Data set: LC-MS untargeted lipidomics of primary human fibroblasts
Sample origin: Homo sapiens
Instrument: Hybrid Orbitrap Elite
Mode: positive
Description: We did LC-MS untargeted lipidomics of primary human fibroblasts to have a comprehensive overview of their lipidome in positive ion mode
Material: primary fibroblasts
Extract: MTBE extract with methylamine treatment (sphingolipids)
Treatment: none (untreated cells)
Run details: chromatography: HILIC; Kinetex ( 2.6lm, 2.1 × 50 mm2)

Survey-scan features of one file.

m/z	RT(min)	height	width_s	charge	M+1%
487.382	0.58	5.4e3	14	-	-
392.373	0.58	3.6e3	6	-	-
455.348	0.58	3.4e3	5	-	-
540.425	0.59	1.1e4	11	-	-
424.363	0.59	1.0e4	29	-	-
438.379	0.59	9.0e3	11	-	-
460.327	0.59	7.4e3	11	-	-
640.615	0.59	6.8e3	7	-	-
834.754	0.59	6.6e3	16	-	-
372.274	0.59	6.4e3	16	-	-
678.254	0.59	5.1e3	4	-	-
546.400	0.59	4.0e3	6	-	-
262.253	0.61	1.0e4	5	-	-
516.389	0.61	9.2e3	8	-	-
433.331	0.61	7.6e3	6	-	-
234.134	0.61	6.0e3	6	-	-
495.814	0.61	6.0e3	6	-	-
321.242	0.61	5.7e3	5	-	-
360.113	0.61	5.4e3	9	-	-
471.387	0.61	5.2e3	10	-	-
501.398	0.61	5.1e3	14	-	-
360.238	0.61	3.4e3	6	-	-
217.107	0.62	1.6e4	12	-	-
626.426	0.62	8.7e3	4	-	-
233.071	0.62	7.8e3	12	-	-
502.337	0.62	7.7e3	24	-	-
478.352	0.62	5.6e3	4	-	-
332.139	0.64	7.3e3	6	-	-
225.196	0.64	6.6e3	39	-	-
308.280	0.64	6.2e3	15	-	-
640.442	0.64	6.1e3	6	-	-
474.342	0.64	6.1e3	6	-	-
613.557	0.64	5.1e3	25	-	-
574.395	0.64	4.9e3	5	-	-
276.269	0.64	4.6e3	12	-	-
902.817	0.65	9.6e3	6	-	-
566.570	0.65	7.1e3	5	-	-
252.997	0.65	7.0e3	5	-	-
429.340	0.65	6.1e3	12	-	-
293.175	0.65	5.5e3	7	-	-
445.335	0.65	5.1e3	4	-	-
822.754	0.68	2.6e4	4	-	-
808.740	0.69	2.8e4	3	1	75
823.759	0.69	2.7e4	3	-	-
888.802	0.69	2.6e4	3	-	-
1426.391	0.69	2.5e4	3	-	-
806.724	0.69	2.4e4	2	-	-
810.755	0.69	2.2e4	3	1	61
1500.412	0.69	1.7e4	4	-	-
792.607	0.70	1.8e4	3	1	57
1146.327	0.70	1.6e4	4	-	-
607.391	0.73	2.8e4	5	-	-
388.270	0.73	1.7e4	5	-	-
632.634	0.73	1.0e4	4	-	-
477.248	0.75	2.2e4	3	-	-
402.285	0.75	2.1e4	4	-	-
287.149	0.75	2.0e4	4	-	-
325.274	0.75	1.8e4	3	-	-
637.306	0.75	1.5e4	3	-	-
393.227	0.75	1.3e4	3	-	-
439.305	0.76	3.1e4	3	-	-
456.332	0.76	3.0e4	3	-	-
481.243	0.76	3.0e4	3	-	-
514.301	0.76	2.8e4	3	-	-
411.201	0.76	2.7e4	3	-	-
437.253	0.76	2.3e4	3	-	-
309.243	0.76	1.2e4	7	-	-
547.345	0.76	1.0e4	3	-	-
377.196	0.77	2.7e4	3	-	-
516.332	0.77	1.7e4	3	-	-
323.258	0.77	8.4e3	3	-	-
249.170	0.79	2.9e4	4	-	-
865.582	0.79	2.5e4	3	-	-
754.563	0.79	2.4e4	3	-	-
252.160	0.80	3.1e4	3	-	-
201.164	0.80	2.9e4	4	-	-
376.332	0.80	2.6e4	4	-	-
289.274	0.80	2.5e4	5	-	-
340.261	0.81	3.1e4	3	-	-
264.232	0.81	2.6e4	3	-	-
250.217	0.81	2.5e4	6	-	-
306.300	0.81	2.2e4	4	-	-
576.555	0.83	2.2e4	6	-	-
782.556	0.84	3.1e4	2	-	-
328.332	0.84	3.0e4	4	-	-
526.232	0.84	2.9e4	2	-	-
240.232	0.84	2.8e4	7	-	-
265.253	0.84	2.7e4	3	-	-
404.219	0.84	2.7e4	2	-	-
206.242	0.84	2.3e4	19	-	-
340.263	0.84	1.9e4	3	-	-
234.149	0.86	2.7e4	3	-	-
291.253	0.86	2.5e4	7	-	-
244.155	0.86	2.4e4	4	-	-
226.217	0.86	2.4e4	7	-	-
589.493	0.86	1.8e4	2	-	-
370.343	0.86	1.5e4	7	-	-
321.254	0.87	2.7e4	14	-	-
256.227	0.87	2.6e4	7	-	-
237.185	0.87	2.1e4	7	-	-
280.244	0.87	1.2e4	7	-	-
399.322	0.88	3.1e4	7	-	-
223.169	0.88	1.6e4	8	-	-
605.488	0.88	1.6e4	9	-	-
227.128	0.88	1.3e4	5	-	-
265.253	0.88	9.1e3	5	-	-
221.190	0.88	9.0e3	3	-	-
575.514	0.90	2.9e4	7	1	29
624.575	0.90	2.3e4	7	-	-
515.420	0.90	2.0e4	9	-	-
559.519	0.90	2.0e4	10	-	-
457.839	0.90	1.4e4	6	-	-
218.154	0.90	1.3e4	4	-	-
306.243	0.90	8.1e3	12	-	-
223.181	0.90	7.6e3	7	-	-
460.282	0.91	2.1e4	4	-	-
263.233	0.91	1.7e4	7	-	-
253.236	0.91	1.6e4	9	-	-
322.201	0.91	1.3e4	8	-	-
292.272	0.91	1.2e4	6	-	-
364.282	0.91	1.1e4	9	-	-
631.502	0.91	9.9e3	5	-	-
337.147	0.91	8.5e3	10	-	-
413.410	0.91	8.2e3	7	-	-
329.280	0.91	7.8e3	10	-	-
281.036	0.91	7.7e3	4	-	-
639.566	0.92	2.1e4	9	-	-
567.509	0.92	1.7e4	10	-	-
308.300	0.92	1.5e4	7	-	-
291.196	0.92	1.2e4	14	-	-
219.211	0.92	1.1e4	6	-	-
324.253	0.92	1.0e4	23	-	-
255.215	0.92	9.2e3	5	-	-
265.165	0.92	8.3e3	7	-	-
529.312	0.92	8.0e3	4	-	-
352.225	0.92	7.5e3	6	-	-
523.447	0.92	6.3e3	4	-	-
413.374	0.92	6.3e3	7	-	-
278.244	0.94	1.7e4	9	-	-
633.518	0.94	1.5e4	8	-	-
664.608	0.94	1.2e4	3	-	-
217.195	0.94	1.1e4	8	-	-
312.249	0.94	1.1e4	11	-	-
560.523	0.94	9.6e3	7	-	-
626.518	0.94	9.5e3	8	-	-
234.222	0.94	6.1e3	3	-	-
313.285	0.94	5.8e3	7	-	-
326.269	0.95	2.5e4	12	-	-
216.160	0.95	2.4e4	9	-	-
491.634	0.95	2.4e4	4	-	-
399.394	0.95	2.2e4	7	-	-
293.211	0.95	1.8e4	19	-	-
350.230	0.95	1.6e4	12	-	-
297.243	0.95	1.3e4	16	-	-
262.253	0.95	1.2e4	8	-	-
353.280	0.95	1.1e4	10	-	-
287.278	0.95	1.1e4	8	-	-
247.154	0.95	1.1e4	7	-	-
307.238	0.95	1.0e4	9	-	-
437.374	0.95	8.9e3	12	-	-
235.206	0.96	1.4e4	12	-	-
335.269	0.96	1.4e4	12	-	-
960.721	0.96	1.1e4	6	-	-
239.187	0.96	1.1e4	7	-	-
271.238	0.96	9.1e3	3	-	-
345.348	0.96	9.0e3	6	-	-
330.009	0.96	8.8e3	7	-	-
569.525	0.96	8.7e3	5	-	-
272.233	0.96	8.1e3	4	-	-
620.582	0.96	6.5e3	5	-	-
372.238	0.98	3.1e4	5	-	-
358.306	0.98	1.8e4	12	-	-
388.361	0.98	1.7e4	12	-	-
300.253	0.98	9.6e3	10	-	-
211.169	0.98	7.6e3	10	-	-
357.275	0.99	3.0e4	10	-	-
207.123	0.99	2.6e4	6	-	-
301.285	0.99	1.0e4	5	-	-
371.310	0.99	9.4e3	8	-	-
385.306	0.99	9.3e3	22	-	-
576.353	0.99	8.8e3	3	-	-
367.332	0.99	8.7e3	10	-	-
384.286	0.99	8.5e3	16	-	-
373.342	1.01	3.0e4	18	1	24
627.531	1.01	2.6e4	16	1	33
279.170	1.01	1.8e4	6	-	-
224.186	1.01	1.7e4	6	-	-
287.269	1.01	1.7e4	6	-	-
415.389	1.01	1.3e4	18	-	-
369.275	1.01	1.3e4	12	-	-
316.276	1.01	1.2e4	8	-	-
451.389	1.01	1.2e4	12	-	-
510.415	1.01	1.0e4	4	-	-
465.405	1.01	9.8e3	9	-	-
285.217	1.01	9.8e3	6	-	-
374.290	1.01	9.6e3	11	-	-
500.394	1.01	9.2e3	8	-	-
258.218	1.01	8.5e3	5	-	-
375.249	1.01	8.0e3	4	-	-
356.291	1.01	7.9e3	11	-	-
273.254	1.02	2.5e4	6	-	-
371.327	1.02	2.2e4	7	1	27
482.384	1.02	1.8e4	3	-	-
372.347	1.02	1.8e4	10	-	-
266.196	1.02	1.7e4	5	-	-
229.191	1.02	1.3e4	8	-	-
496.399	1.02	1.3e4	6	-	-
386.301	1.02	1.3e4	17	-	-
228.160	1.02	1.3e4	8	-	-
343.259	1.02	1.1e4	10	-	-
244.202	1.02	1.1e4	6	-	-
514.410	1.02	1.0e4	3	-	-
385.270	1.02	7.9e3	7	-	-
498.379	1.02	7.2e3	8	-	-
344.243	1.03	3.1e4	24	1	27
422.384	1.03	3.0e4	9	-	-
231.207	1.03	2.7e4	7	-	-
294.228	1.03	2.4e4	7	-	-
324.217	1.03	2.1e4	11	-	-
486.379	1.03	1.9e4	6	-	-
259.206	1.03	1.9e4	22	-	-
265.201	1.03	1.5e4	6	-	-
314.272	1.03	1.5e4	9	-	-
356.280	1.03	1.5e4	15	-	-
353.316	1.03	1.5e4	12	-	-
342.228	1.03	1.2e4	16	-	-
254.175	1.03	1.1e4	19	-	-
286.238	1.03	1.0e4	17	-	-
450.415	1.03	1.0e4	4	-	-
311.278	1.03	9.3e3	18	-	-
284.222	1.03	9.3e3	5	-	-
464.431	1.03	9.2e3	5	-	-
240.160	1.03	8.3e3	9	-	-
368.291	1.03	8.0e3	11	-	-
440.358	1.03	7.9e3	8	-	-
414.321	1.03	6.7e3	4	-	-
402.369	1.03	6.7e3	7	-	-
226.144	1.03	5.7e3	7	-	-
230.212	1.05	2.5e4	6	-	-
468.368	1.05	2.5e4	6	1	27
346.259	1.05	2.0e4	7	-	-
201.160	1.05	1.6e4	8	-	-
436.399	1.05	1.5e4	6	-	-
387.322	1.05	1.4e4	14	-	-
492.324	1.05	1.4e4	4	-	-
244.227	1.05	1.4e4	6	-	-
396.314	1.05	1.4e4	15	-	-
391.342	1.05	1.2e4	4	-	-
274.217	1.05	1.1e4	19	-	-
417.405	1.05	1.1e4	7	-	-
214.144	1.05	8.8e3	9	-	-
442.364	1.05	8.4e3	4	-	-
400.361	1.05	8.1e3	6	-	-
484.363	1.05	7.8e3	13	-	-
393.291	1.05	6.6e3	11	-	-
366.321	1.06	2.9e4	5	-	-
275.201	1.06	2.6e4	13	-	-
215.175	1.06	2.2e4	7	-	-
316.279	1.06	1.9e4	7	-	-
258.207	1.06	1.8e4	9	-	-
337.249	1.06	1.5e4	16	-	-
383.327	1.06	1.3e4	15	-	-
270.170	1.06	1.2e4	4	-	-
298.269	1.06	1.0e4	4	-	-
319.238	1.06	9.6e3	18	-	-
397.342	1.06	9.4e3	10	-	-
386.327	1.06	8.7e3	12	-	-
387.285	1.06	7.5e3	18	-	-
429.332	1.07	2.4e4	10	-	-
252.196	1.07	1.7e4	7	-	-
349.295	1.07	1.6e4	6	-	-
234.185	1.07	1.2e4	28	-	-
309.254	1.07	8.9e3	14	-	-
358.259	1.07	8.9e3	5	-	-
395.327	1.07	8.6e3	12	-	-
235.169	1.07	8.3e3	7	-	-
336.311	1.07	8.0e3	6	-	-
423.387	1.07	7.7e3	6	-	-
273.185	1.07	7.1e3	7	-	-
470.347	1.07	6.9e3	11	-	-
289.253	1.07	6.2e3	7	-	-
323.269	1.09	2.2e4	22	-	-
377.113	1.09	1.8e4	7	-	-
454.353	1.09	1.7e4	6	-	-
438.342	1.09	1.5e4	4	-	-
270.207	1.09	1.4e4	12	-	-
206.243	1.09	1.4e4	35	-	-
374.309	1.09	1.2e4	11	-	-
266.212	1.09	1.2e4	20	-	-
372.275	1.09	9.1e3	34	-	-
203.176	1.09	7.0e3	4	-	-
343.296	1.09	5.9e3	4	-	-
297.254	1.10	2.1e4	8	-	-
215.126	1.10	1.9e4	3	-	-
210.170	1.10	1.5e4	3	-	-
280.249	1.10	1.4e4	4	-	-
313.237	1.10	1.1e4	26	-	-
360.322	1.10	8.8e3	7	-	-
234.222	1.10	7.9e3	8	-	-
621.557	1.10	6.4e3	7	-	-
430.316	1.10	5.6e3	7	-	-
251.189	1.12	3.0e4	4	-	-
393.322	1.12	2.3e4	12	-	-
375.358	1.12	2.3e4	9	1	30
629.546	1.12	2.0e4	8	1	57
253.253	1.12	2.0e4	8	1	29
748.657	1.12	1.5e4	8	-	-
631.562	1.12	1.5e4	6	-	-
309.239	1.12	1.4e4	6	-	-
355.259	1.12	1.1e4	28	-	-
331.296	1.12	1.0e4	19	-	-
302.244	1.12	9.9e3	4	-	-
654.578	1.12	8.8e3	7	-	-
651.530	1.12	8.3e3	11	-	-
635.536	1.12	8.3e3	16	-	-
363.097	1.13	2.3e4	5	-	-
401.337	1.13	2.1e4	15	-	-
316.281	1.13	2.1e4	5	-	-
344.280	1.13	1.4e4	27	-	-
389.337	1.13	1.1e4	22	-	-
327.264	1.13	9.0e3	14	-	-
252.217	1.13	7.6e3	11	-	-
290.248	1.13	7.4e3	7	-	-
667.573	1.13	6.0e3	6	-	-
607.504	1.14	2.9e4	12	1	52
238.180	1.14	2.8e4	13	-	-
444.332	1.14	2.0e4	4	-	-
352.246	1.14	2.0e4	9	-	-
523.447	1.14	1.9e4	8	1	31
537.462	1.14	1.3e4	7	-	-
312.273	1.14	1.2e4	9	-	-
260.186	1.14	9.9e3	7	-	-
641.510	1.14	9.8e3	14	-	-
252.157	1.14	9.4e3	4	-	-
643.525	1.14	9.2e3	9	-	-
284.961	1.14	9.1e3	12	-	-
401.265	1.14	9.0e3	9	-	-
605.489	1.14	9.0e3	13	-	-
507.415	1.14	8.5e3	6	-	-
623.500	1.16	2.2e4	12	1	54
403.353	1.16	1.9e4	15	-	-
275.233	1.16	1.3e4	5	-	-
270.243	1.16	1.3e4	11	-	-
626.519	1.16	9.7e3	16	-	-
227.212	1.16	9.3e3	7	-	-
762.636	1.16	8.9e3	4	-	-
491.421	1.16	8.4e3	5	-	-
317.280	1.16	8.0e3	7	-	-
288.228	1.16	7.1e3	5	-	-
365.280	1.16	6.6e3	7	-	-
567.484	1.16	6.4e3	5	-	-
215.139	1.17	2.8e4	5	-	-
258.110	1.17	2.0e4	3	-	-
553.469	1.17	1.6e4	5	-	-
243.211	1.17	1.5e4	7	-	-
303.264	1.17	1.4e4	7	-	-
463.389	1.17	1.2e4	7	-	-
227.139	1.17	1.2e4	3	-	-
256.191	1.17	1.2e4	8	-	-
366.108	1.17	1.1e4	6	-	-
417.332	1.17	9.7e3	26	-	-
621.484	1.17	9.6e3	13	-	-
589.494	1.17	7.9e3	5	-	-
284.259	1.17	6.9e3	7	-	-
306.262	1.17	6.6e3	10	-	-
375.322	1.18	3.0e4	16	-	-
394.139	1.18	2.6e4	7	-	-
289.249	1.18	1.3e4	9	-	-
477.405	1.18	1.2e4	7	-	-
653.547	1.18	1.1e4	6	-	-
422.170	1.18	1.0e4	7	-	-
407.134	1.18	9.1e3	5	-	-
363.293	1.18	8.5e3	23	-	-
405.323	1.18	7.5e3	7	-	-
403.317	1.18	7.1e3	3	-	-
647.497	1.18	7.0e3	7	-	-
460.294	1.18	6.8e3	5	-	-
389.269	1.18	5.9e3	6	-	-
625.515	1.20	2.8e4	10	-	-
285.218	1.20	2.4e4	6	-	-
554.489	1.20	2.1e4	7	1	38
539.453	1.20	2.0e4	3	-	-
261.218	1.20	1.9e4	6	-	-
389.301	1.20	1.5e4	26	-	-
568.504	1.20	1.3e4	7	-	-
238.142	1.20	1.1e4	4	-	-
342.283	1.20	1.1e4	10	-	-
315.192	1.20	9.2e3	3	-	-
363.253	1.20	7.3e3	7	-	-
274.213	1.20	7.0e3	7	-	-
260.197	1.20	7.0e3	5	-	-
361.306	1.21	2.0e4	13	-	-
449.374	1.21	1.8e4	7	-	-
240.174	1.21	1.6e4	4	-	-
224.165	1.21	1.2e4	9	-	-
245.136	1.21	1.0e4	4	-	-
465.405	1.21	8.8e3	8	-	-
289.274	1.21	8.0e3	22	-	-
423.344	1.21	6.6e3	5	-	-
493.400	1.21	5.9e3	17	-	-
